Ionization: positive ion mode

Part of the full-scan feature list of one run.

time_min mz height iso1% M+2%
1.44 157.015 1.4e1 - -
1.45 128.955 2.3e1 - -
1.45 152.059 9.1e0 - -
1.45 215.011 1.2e1 - -
1.45 233.122 1.1e1 - -
1.46 113.969 2.8e1 - -
1.46 320.144 2.0e1 - -
1.46 118.091 1.4e1 - -
1.47 113.026 5.3e1 - -
1.47 125.025 4.2e1 - -
1.47 143.040 4.1e1 - -
1.47 137.049 4.1e1 - -
1.47 222.068 3.6e1 - -
1.47 406.151 1.6e1 - -
1.48 242.994 5.4e1 - -
1.48 141.022 4.4e1 - -
1.48 453.000 2.3e1 - -
1.48 323.086 1.5e1 - -
1.48 288.105 1.5e1 - -
1.48 189.045 1.2e1 - -
1.48 115.044 9.1e0 - -
1.49 450.978 3.6e1 - -
1.49 673.184 3.5e1 - -
1.49 440.992 2.7e1 - -
1.49 187.111 2.3e1 - -
1.49 442.983 1.6e1 - -
1.49 229.029 9.1e0 - -
1.50 157.018 4.3e1 - -
1.50 147.034 2.8e1 - -
1.50 175.030 2.2e1 - -
1.50 116.073 1.6e1 - -
1.50 106.052 1.1e1 - -
1.51 111.011 5.3e1 - -
1.51 287.979 2.9e1 - -
1.51 143.960 1.1e1 - -
1.51 278.576 9.9e0 - -
1.51 229.160 5.1e1 - -
1.51 365.109 2.6e1 - -
1.51 147.080 2.2e1 - -
1.52 201.962 2.0e1 - -
1.54 113.967 2.2e1 - -
1.54 145.932 1.0e1 - -
1.54 117.942 1.0e1 - -
1.56 130.975 2.3e1 - -
1.56 166.075 1.6e1 - -
1.57 247.052 1.7e1 - -
1.58 152.033 4.3e1 - -
1.59 152.038 4.4e1 - -
1.59 229.980 4.2e1 22 -
1.59 442.055 3.3e1 - -
1.59 397.059 3.2e1 - -
1.59 200.979 1.6e1 - -
1.60 131.057 5.0e1 - -
1.60 315.020 2.6e1 - -
1.60 441.039 1.3e1 - -
1.60 376.005 1.2e1 - -
1.61 229.977 4.6e1 - -
1.61 228.974 3.2e1 - -
1.61 299.985 1.1e1 - -
1.62 170.088 2.6e1 - -
1.62 364.068 9.1e0 - -
1.62 231.975 9.1e0 - -
1.63 276.000 9.1e0 - -
1.64 322.593 1.7e1 - -
1.65 160.116 1.1e1 - -
1.67 111.033 1.3e1 - -
1.67 121.072 2.2e1 - -
1.67 104.111 1.3e1 - -
1.68 643.168 2.7e1 - -
1.68 182.091 1.6e1 - -
1.72 158.966 4.7e1 - -
1.72 131.052 9.1e0 - -
1.73 130.970 2.5e1 - -
1.75 186.959 1.6e1 - -
1.76 141.963 5.4e1 - -
1.76 145.937 1.9e1 - -
1.78 514.132 2.5e1 - -
1.78 143.966 1.5e1 - -
1.79 278.575 9.1e0 - -
1.80 128.953 2.6e1 - -
1.80 385.084 1.8e1 - -
1.81 644.188 1.6e1 - -
1.82 643.174 4.2e1 - -
1.83 657.180 1.0e1 - -
1.84 267.064 4.5e1 - -
1.85 345.011 1.8e1 - -
1.85 217.126 1.5e1 - -
1.86 229.160 5.0e1 18 -
1.87 111.029 1.1e1 - -
1.88 119.051 4.4e1 - -
1.88 666.078 3.5e1 - -
1.88 298.568 3.5e1 - -
1.88 262.139 1.1e1 - -
1.88 171.993 1.0e1 - -
1.89 183.091 5.3e1 - -
1.89 152.062 3.7e1 - -
1.89 275.572 1.8e1 - -
1.89 379.056 1.2e1 - -
1.89 539.146 1.1e1 - -
1.90 241.159 4.7e1 - -
